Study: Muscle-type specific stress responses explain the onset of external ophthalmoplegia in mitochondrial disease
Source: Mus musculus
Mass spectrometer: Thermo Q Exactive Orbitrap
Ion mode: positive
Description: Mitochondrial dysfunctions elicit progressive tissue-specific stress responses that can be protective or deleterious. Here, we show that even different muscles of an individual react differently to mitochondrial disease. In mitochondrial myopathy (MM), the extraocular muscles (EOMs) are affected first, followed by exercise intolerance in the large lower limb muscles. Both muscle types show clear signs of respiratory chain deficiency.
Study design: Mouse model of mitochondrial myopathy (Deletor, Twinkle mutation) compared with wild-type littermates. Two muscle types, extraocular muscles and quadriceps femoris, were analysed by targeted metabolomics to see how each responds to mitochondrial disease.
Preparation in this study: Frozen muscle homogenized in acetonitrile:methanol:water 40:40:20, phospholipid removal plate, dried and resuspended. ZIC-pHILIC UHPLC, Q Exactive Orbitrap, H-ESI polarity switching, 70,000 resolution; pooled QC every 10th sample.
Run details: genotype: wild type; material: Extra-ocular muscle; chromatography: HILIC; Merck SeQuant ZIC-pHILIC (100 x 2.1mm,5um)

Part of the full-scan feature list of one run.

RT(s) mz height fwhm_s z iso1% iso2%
313 177.088 9.9e4 19 - - -
314 123.117 6.1e5 36 - - -
314 461.181 4.2e5 22 - - -
314 67.025 3.1e5 20 - - -
314 57.034 1.6e5 20 - - -
314 235.154 9.5e4 30 - - -
314 267.641 8.9e4 15 - - -
316 276.180 1.1e6 23 1 14 -
316 215.139 4.8e5 23 1 16 -
316 136.022 3.3e5 13 - - -
316 257.113 2.2e5 21 - - -
316 99.055 2.0e5 6 - - -
316 472.174 1.0e5 40 - - -
316 139.075 8.8e4 30 - - -
317 268.119 1.6e6 19 1 13 -
317 268.116 1.3e6 21 - - -
317 149.117 2.9e5 85 - - -
317 73.028 1.4e5 17 - - -
317 141.091 1.3e5 23 - - -
317 61.029 1.1e5 23 - - -
318 174.076 1.2e5 8 - - -
318 481.187 1.1e5 9 - - -
319 139.073 5.3e5 20 - - -
320 184.170 1.2e6 32 1 11 -
320 164.092 2.8e5 33 - - -
320 167.107 2.3e5 18 - - -
320 185.117 1.4e5 23 - - -
320 186.149 1.2e5 23 - - -
320 214.180 1.2e5 11 - - -
320 173.092 1.1e5 30 - - -
320 168.102 1.0e5 19 - - -
320 175.097 1.0e5 21 - - -
320 155.107 9.9e4 16 - - -
320 169.122 9.8e4 11 - - -
320 260.149 9.4e4 36 - - -
320 216.159 9.2e4 16 - - -
321 149.092 3.4e5 15 - - -
321 301.139 2.7e5 27 - - -
321 355.055 1.7e5 20 - - -
321 268.076 1.5e5 8 - - -
321 268.225 1.2e5 13 - - -
323 136.021 2.4e5 5 - - -
323 268.058 1.5e5 11 - - -
323 362.157 9.9e4 22 - - -
324 584.196 7.4e5 15 1 20 -
324 339.081 1.9e5 20 - - -
325 124.112 9.2e5 14 - - -
325 242.284 1.4e5 32 - - -
326 139.050 1.3e6 13 1 9 -
326 127.050 1.9e5 30 - - -
326 180.077 1.5e5 30 - - -
326 219.215 1.3e5 11 - - -
327 318.103 4.1e5 19 - - -
329 276.268 5.5e5 35 - - -
329 420.163 1.9e5 16 - - -
329 258.109 9.7e4 20 - - -
329 274.165 9.1e4 16 - - -
329 374.326 9.0e4 18 - - -
330 199.037 2.4e5 18 - - -
330 216.196 1.3e5 19 - - -
331 150.066 8.7e5 16 - - -
331 207.113 3.6e5 20 - - -
331 139.042 3.2e5 18 - - -
331 314.091 3.1e5 23 1 16 -
332 141.066 8.5e5 29 - - -
332 210.099 3.6e5 19 - - -
332 136.057 2.9e5 6 - - -
332 136.067 2.6e5 11 - - -
332 452.154 1.2e5 16 - - -
333 159.076 1.6e5 22 - - -
333 277.272 1.2e5 39 - - -
333 167.091 1.1e5 8 - - -
333 229.236 8.8e4 32 - - -
334 137.059 7.0e5 18 - - -
336 104.071 2.1e6 8 - - -
336 176.092 1.5e5 22 - - -
336 117.066 1.1e5 29 - - -
336 347.149 1.1e5 13 - - -
336 134.027 9.7e4 13 - - -
337 141.066 1.2e6 11 - - -
337 228.232 4.9e5 35 - - -
337 136.057 3.2e5 36 - - -
337 241.058 2.8e5 27 - - -
337 136.069 1.5e5 6 - - -
338 173.128 6.6e5 37 1 12 -
338 253.118 3.2e5 28 1 17 -
338 136.058 3.2e5 7 - - -
338 136.067 2.9e5 12 1 18 -
338 192.069 9.8e4 11 - - -
339 180.032 4.2e5 27 - - -
339 126.066 2.3e5 20 - - -
339 186.076 1.0e5 16 - - -
339 299.258 9.1e4 35 - - -
340 115.087 3.1e5 15 - - -
340 96.044 2.6e5 19 - - -
340 136.048 1.1e5 8 - - -
340 148.051 9.1e4 14 - - -
341 249.121 1.2e5 11 - - -
343 115.063 6.2e5 6 - - -
343 162.066 1.1e5 42 - - -
344 104.071 1.8e6 11 - - -
344 86.071 2.3e5 6 - - -
344 100.112 8.9e4 56 - - -
344 138.055 8.9e4 27 - - -
345 82.053 1.1e6 20 - - -
345 271.092 2.9e5 18 - - -
345 381.163 2.0e5 14 - - -
345 182.081 1.9e5 29 - - -
345 268.119 1.1e5 9 - - -
346 430.158 1.2e5 22 - - -
347 371.315 1.7e5 55 - - -
347 355.172 1.3e5 8 - - -
348 141.066 1.3e6 34 1 7 -
348 114.062 9.4e5 11 - - -
348 325.154 5.9e5 23 - - -
348 111.092 2.6e5 16 - - -
348 114.033 2.3e5 7 - - -
348 114.098 1.8e5 11 - - -
348 282.191 1.3e5 23 - - -
350 146.118 9.4e5 18 1 11 -
350 216.232 1.5e5 33 - - -
350 59.073 1.2e5 9 - - -
351 86.071 5.5e5 19 - - -
351 228.269 1.8e5 29 - - -
351 222.134 1.3e5 16 - - -
351 229.130 9.5e4 11 - - -
352 227.137 1.4e5 15 - - -
352 342.238 1.4e5 29 - - -
352 85.028 9.0e4 11 - - -
353 115.063 1.6e6 15 - - -
353 249.107 1.4e5 11 - - -
354 228.122 3.9e5 16 - - -
354 152.022 2.2e5 22 - - -
354 100.039 1.2e5 16 - - -
354 219.137 9.9e4 28 - - -
355 136.048 3.7e5 22 - - -
355 218.130 2.3e5 16 - - -
355 207.133 1.1e5 16 - - -
355 118.082 9.9e4 32 - - -
357 138.066 1.8e6 19 - - -
357 368.202 2.6e5 18 - - -
357 114.058 1.6e5 14 - - -
357 159.065 1.4e5 20 - - -
357 155.093 9.9e4 19 - - -
357 332.185 9.8e4 52 - - -
358 104.071 1.5e6 6 - - -
358 366.152 3.0e5 15 1 18 -
358 114.099 2.2e5 7 - - -
358 181.053 2.1e5 19 - - -
358 114.079 1.8e5 12 - - -
358 292.191 1.6e5 15 - - -
358 352.165 1.6e5 21 - - -
358 85.028 1.3e5 13 - - -
358 279.132 1.0e5 21 - - -
358 281.259 8.8e4 7 - - -
359 137.081 1.4e6 6 - - -
359 255.144 1.4e6 23 1 13 -
359 352.198 2.0e5 26 - - -
359 57.034 1.1e5 26 - - -
360 143.082 1.2e5 21 - - -
360 237.133 1.1e5 22 - - -
361 277.126 1.4e5 19 - - -
362 82.053 1.4e6 25 - - -
362 104.107 3.9e5 16 - - -
362 118.091 1.3e5 19 - - -
362 60.058 9.9e4 9 - - -
364 229.145 4.1e5 28 - - -
364 144.175 4.1e5 26 - - -
364 172.206 2.4e5 30 - - -
364 210.133 1.9e5 21 - - -
364 328.177 9.3e4 7 - - -
364 246.170 8.9e4 23 - - -
365 189.073 6.3e5 30 - - -
365 252.125 3.7e5 12 1 18 -
365 311.150 9.6e4 11 - - -
365 211.133 9.4e4 82 - - -
366 201.052 3.3e5 14 - - -
366 205.047 2.1e5 30 - - -
366 219.215 1.8e5 9 - - -
366 246.243 1.7e5 7 - - -
366 212.149 1.2e5 16 - - -
367 242.113 1.4e6 14 1 11 -
367 372.186 3.6e5 9 - - -
368 192.159 1.0e6 5 - - -
368 220.118 4.9e5 7 - - -
368 132.077 3.3e5 5 - - -
368 246.206 2.4e5 5 - - -
368 168.065 1.9e5 11 - - -
368 175.108 1.4e5 16 - - -
368 162.112 1.2e5 13 - - -
368 251.128 1.1e5 13 - - -
368 120.090 1.0e5 19 - - -
368 120.073 9.5e4 9 - - -
370 184.118 1.3e6 19 1 6 -
370 294.154 1.1e6 18 1 13 -
370 276.144 6.9e5 21 - - -
370 394.199 2.9e5 16 - - -
370 72.081 2.9e5 9 - - -
370 149.081 2.0e5 22 - - -
370 187.096 1.0e5 23 - - -
